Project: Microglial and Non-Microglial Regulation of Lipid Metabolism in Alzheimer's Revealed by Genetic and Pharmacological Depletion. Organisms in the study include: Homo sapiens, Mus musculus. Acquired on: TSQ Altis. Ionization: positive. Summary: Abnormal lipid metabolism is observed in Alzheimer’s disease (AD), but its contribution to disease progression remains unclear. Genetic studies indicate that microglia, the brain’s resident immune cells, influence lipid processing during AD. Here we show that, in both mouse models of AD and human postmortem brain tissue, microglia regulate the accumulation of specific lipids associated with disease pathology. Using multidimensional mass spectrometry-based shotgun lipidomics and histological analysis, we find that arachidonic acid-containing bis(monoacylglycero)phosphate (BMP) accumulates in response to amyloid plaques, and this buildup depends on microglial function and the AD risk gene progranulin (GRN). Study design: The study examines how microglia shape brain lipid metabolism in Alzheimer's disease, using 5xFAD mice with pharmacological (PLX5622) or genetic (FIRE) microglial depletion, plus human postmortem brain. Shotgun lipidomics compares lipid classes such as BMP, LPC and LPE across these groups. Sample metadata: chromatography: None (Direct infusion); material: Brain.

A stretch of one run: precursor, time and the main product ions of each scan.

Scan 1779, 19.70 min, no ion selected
strong (>30%): 629.5023 692.6534 693.8344 717.5004 752.8333 790.5709 805.5012 806.7811 816.5994 819.4177
medium (5-30%): 726.0842 736.3337 750.6679 795.0000

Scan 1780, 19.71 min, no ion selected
strong (>30%): 692.6367 792.6044 804.5430 809.0000 818.4541 819.8014 832.6476
medium (5-30%): 693.5090 740.3337 750.5945 751.7165 816.6761 829.0003 833.6571

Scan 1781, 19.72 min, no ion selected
strong (>30%): 692.4225 693.5696 792.5036 807.7501 808.6684 820.6116 830.0003 832.6062 834.8736
medium (5-30%): 683.3358 748.1708 816.5098 818.0051 837.6727

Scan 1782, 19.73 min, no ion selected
strong (>30%): 640.5012 664.3353 672.6667 692.4193 693.6665 710.5019 734.8535 750.5000 795.5002 806.6822 816.5145 817.6255 819.6674 834.7440

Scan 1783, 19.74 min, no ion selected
strong (>30%): 619.5013 637.0847 692.4753 693.5338 724.4222 803.7534 806.6667 817.9556 818.8893 820.6627 836.9177 838.1678 849.0233 895.9167

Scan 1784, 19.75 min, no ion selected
strong (>30%): 692.4195 782.2516 805.5010 816.4870 819.8450
medium (5-30%): 695.5870 715.4172 779.6680 806.6344 820.5000 836.9030 853.5008 862.6701 897.3369

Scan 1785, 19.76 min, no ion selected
strong (>30%): 606.5020 634.0002 692.5921 698.0006 806.6583 816.6893 817.2520
medium (5-30%): 626.5909 669.4170 774.4167 807.5000 834.6581 852.5000 866.9214

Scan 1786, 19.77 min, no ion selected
strong (>30%): 692.6393 693.5213 788.8342 804.7522 805.7504 806.8300 816.5710
medium (5-30%): 778.5003 817.8106 832.5836 833.7277 840.4197 843.6918 849.8333

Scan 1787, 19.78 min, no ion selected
strong (>30%): 636.1243 687.0836 692.5132 693.5380 721.5000 746.5852 804.8342 833.8904 834.7047 835.8339 838.0071 863.4168 881.3373
medium (5-30%): 793.7581

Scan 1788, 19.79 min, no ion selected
strong (>30%): 692.5107 693.4772 806.7072 817.6591 832.7514
medium (5-30%): 642.5833 720.7728 735.7713 805.6667 816.7600 833.9177 862.5007 866.5002 891.0840

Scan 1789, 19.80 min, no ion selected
strong (>30%): 605.5013 642.6671 692.4727 693.6487 734.4247 736.5012 786.5135 804.6946 807.6392 816.8030 818.7893 833.7424 883.9169
medium (5-30%): 614.7504

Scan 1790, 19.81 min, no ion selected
strong (>30%): 609.5835 627.4167 692.3661 693.7363 790.9180 806.8602 807.7868 816.5897 820.5366
medium (5-30%): 694.5315 751.4167 780.0106 819.6667 833.4536
